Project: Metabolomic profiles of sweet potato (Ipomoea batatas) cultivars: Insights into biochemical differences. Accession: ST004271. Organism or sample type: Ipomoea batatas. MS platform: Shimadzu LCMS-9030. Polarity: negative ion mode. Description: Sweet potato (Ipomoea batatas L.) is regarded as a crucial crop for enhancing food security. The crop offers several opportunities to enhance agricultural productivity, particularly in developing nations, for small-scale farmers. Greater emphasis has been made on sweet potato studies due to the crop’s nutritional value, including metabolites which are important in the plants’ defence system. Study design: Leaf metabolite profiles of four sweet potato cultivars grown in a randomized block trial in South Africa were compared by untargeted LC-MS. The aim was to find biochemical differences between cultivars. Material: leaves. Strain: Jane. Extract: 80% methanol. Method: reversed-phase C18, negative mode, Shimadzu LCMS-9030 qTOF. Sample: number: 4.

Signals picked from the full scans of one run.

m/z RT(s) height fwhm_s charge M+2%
521.1621 453 1.5e3 7 1 -
446.1656 453 1.2e3 4 - -
556.0225 453 1.2e3 3 - -
527.3023 453 2.0e3 6 - -
555.5034 454 1.4e3 3 - -
445.9615 454 1.2e3 3 - -
555.5333 454 2.0e3 1 - -
555.0706 454 1.3e3 2 - -
545.2946 454 1.2e3 3 - -
446.0168 454 1.1e3 2 - -
556.4376 454 2.9e3 3 - -
555.6540 454 1.4e3 3 - -
481.5188 454 1.2e3 2 - -
556.1185 454 1.9e3 2 - -
555.8224 454 1.5e3 4 - -
445.8689 454 1.3e3 3 - -
433.3631 454 1.2e3 2 - -
556.4981 454 1.1e3 2 - -
481.4085 455 2.7e3 8 2 -
445.9334 455 1.6e3 6 - -
482.4033 455 1.5e3 2 - -
277.1557 455 4.3e3 3 - -
550.2493 455 1.8e3 8 - -
482.3777 455 1.7e3 4 - -
407.3440 455 1.3e3 2 - -
477.2241 455 2.2e3 8 1 -
556.4042 455 2.1e3 2 - -
555.8504 455 1.6e3 2 - -
445.7967 455 1.4e3 4 - -
445.4698 455 1.4e3 2 - -
637.2590 455 1.3e3 7 - -
481.8603 455 1.3e3 3 - -
649.1987 455 1.2e3 9 - -
445.6274 456 1.5e3 2 - -
481.5847 456 1.4e3 2 - -
691.2603 456 1.4e3 14 - -
277.1514 456 3.9e3 2 - -
134.8943 456 3.2e3 12 - -
144.9232 456 2.1e3 8 - -
409.3594 456 1.7e3 2 - -
617.2337 456 1.6e3 7 - -
353.1433 456 1.4e3 6 - -
481.5029 456 1.1e3 2 - -
555.4288 456 4.2e3 14 1 -
555.1508 456 3.6e3 2 - -
481.3629 456 1.2e3 7 - -
401.1344 456 1.1e3 3 - -
427.1644 456 3.4e3 6 1 -
408.1615 456 2.2e3 8 - -
809.4997 456 1.5e3 8 - -
661.3997 456 1.2e3 6 - -
446.3589 456 4.5e3 2 - -
130.9438 456 2.3e3 10 - -
535.3862 456 1.5e3 14 - -
136.8915 456 1.5e3 9 - -
445.4628 457 1.2e3 2 - -
381.1630 457 1.1e3 5 - -
445.4529 457 2.8e3 2 - -
445.7565 457 1.7e3 2 - -
555.5448 457 1.2e3 1 - -
445.7479 457 1.5e3 4 - -
559.3131 457 1.1e3 5 - -
326.1880 457 4.6e3 14 - -
607.2577 457 1.5e3 6 - -
582.2159 457 1.2e3 7 - -
651.2472 458 3.6e3 5 - -
429.1603 458 1.8e3 6 - -
446.0646 458 1.4e3 1 - -
445.8362 458 1.2e3 3 - -
453.2825 458 4.4e3 7 1 -
592.2344 458 1.8e3 4 - -
466.1675 458 1.8e3 7 - -
193.0505 458 1.5e3 8 - -
132.9231 458 1.4e3 11 - -
486.2827 458 1.2e3 6 - -
652.2509 458 1.7e3 6 - -
484.3863 459 1.5e3 3 - -
445.9890 459 1.3e3 2 - -
556.3982 459 1.3e3 4 - -
582.4118 459 1.3e3 3 - -
650.2922 459 1.6e3 4 - -
483.7311 459 1.3e3 3 - -
900.5532 459 1.4e3 4 1 -
483.8092 459 1.3e3 2 - -
639.2727 460 1.5e3 3 - -
659.2617 460 2.2e3 29 - -
277.1512 460 1.3e3 2 - -
581.5707 460 1.2e3 2 - -
649.2891 460 3.9e3 4 - -
615.2930 460 3.2e3 3 1 -
445.3630 461 4.1e3 6 - -
555.1587 461 1.9e3 1 - -
379.2052 461 1.3e3 2 - -
447.4039 461 2.5e3 1 - -
555.4165 461 2.4e3 3 - -
581.1109 461 1.5e3 2 1 -
583.2266 462 3.3e3 4 1 -
929.5179 462 1.1e3 5 - -
582.1920 462 1.9e3 2 - -
915.4809 462 1.7e3 3 1 -
951.5001 462 1.4e3 4 1 -
651.2163 462 1.2e3 2 - -
555.1716 462 1.1e3 2 - -
647.2306 462 3.4e3 6 - -
953.5151 462 2.6e3 5 - -
445.3444 462 2.2e3 3 - -
555.4034 462 1.6e3 4 - -
695.3217 462 2.9e3 17 - -
445.3850 462 1.6e3 1 - -
587.1711 462 1.6e3 5 - -
582.4159 462 1.4e3 1 - -
567.2115 463 1.3e3 20 - -
449.9703 463 1.2e3 2 - -
447.0683 463 1.2e3 2 - -
445.4745 463 1.6e3 1 - -
337.2054 463 1.5e3 5 - -
547.9346 463 1.1e3 3 - -
445.1644 463 1.1e3 2 - -
421.3597 463 4.4e3 4 - -
583.1986 463 4.0e3 10 1 -
448.9389 463 2.0e3 11 - -
648.2334 463 1.7e3 7 - -
445.8268 463 1.3e3 2 - -
447.0421 463 1.5e3 3 - -
985.4820 463 1.5e3 19 - -
447.1020 463 1.5e3 2 - -
582.1543 463 1.4e3 3 - -
446.7290 463 1.2e3 3 - -
445.3404 464 2.9e3 4 - -
445.5048 464 1.3e3 1 - -
954.5200 464 1.2e3 5 - -
548.6188 464 1.2e3 1 - -
445.3598 464 2.8e3 3 - -
445.7058 464 2.0e3 1 - -
881.4975 464 1.8e3 7 - -
894.4976 464 1.4e3 12 - -
379.2860 464 1.3e3 9 - -
449.4283 464 1.3e3 2 - -
449.5666 464 2.0e3 13 - -
483.3777 464 1.7e3 2 - -
547.0584 464 1.7e3 2 - -
421.3362 464 1.5e3 4 - -
547.4070 464 1.3e3 6 - -
450.1960 464 1.1e3 13 - -
857.4969 464 3.6e3 8 1 -
547.4564 464 1.3e3 4 - -
446.0887 464 1.3e3 3 - -
548.1130 464 1.2e3 4 - -
995.5660 465 3.3e3 7 1 -
445.3271 465 2.0e3 3 3 -
422.3649 465 1.9e3 2 - -
896.6971 465 1.6e3 2 - -
421.4730 465 1.5e3 2 - -
931.5334 465 1.4e3 6 - -
548.1037 465 1.4e3 2 - -
445.0645 465 1.4e3 2 - -
547.8270 465 1.1e3 1 - -
446.1138 465 1.1e3 2 - -
578.2189 465 1.1e3 11 - -
547.4204 465 2.9e3 4 2 -
445.1456 465 1.9e3 2 3 -
416.2580 465 1.3e3 5 - -
421.8508 465 1.6e3 2 - -
446.3567 465 1.6e3 2 - -
446.7517 465 1.4e3 1 3 -
547.1102 465 1.1e3 2 - -
581.4219 465 1.7e3 2 - -
884.5160 465 1.7e3 6 - -
446.8723 465 1.2e3 4 - -
436.2558 466 2.5e3 7 - -
422.3368 466 1.8e3 2 - -
449.9756 466 1.3e3 3 - -
421.3831 466 3.8e3 16 - -
449.7153 466 2.6e3 12 - -
895.6582 466 1.8e3 3 - -
450.5172 466 1.7e3 7 - -
421.6864 466 1.5e3 2 - -
445.6501 466 1.3e3 2 - -
445.4923 466 1.2e3 2 - -
883.5127 466 3.6e3 6 - -
898.5222 466 3.0e3 9 - -
607.2581 466 1.8e3 6 - -
450.9848 466 1.1e3 14 - -
550.1826 466 2.9e3 13 - -
895.6858 466 2.3e3 2 - -
421.8076 466 1.6e3 1 - -
449.7785 466 1.5e3 12 - -
445.5434 466 1.3e3 2 - -
451.4845 466 1.2e3 12 - -
445.9197 466 1.1e3 3 - -
449.1936 467 3.0e3 14 - -
449.1411 467 2.5e3 12 - -
448.9629 467 2.5e3 9 - -
445.6892 467 1.8e3 1 - -
445.1142 467 1.3e3 3 - -
446.9593 467 1.3e3 3 - -
449.9045 467 1.2e3 11 - -
449.0553 467 3.1e3 16 - -
449.7428 467 2.7e3 10 - -
450.1033 467 1.8e3 15 - -
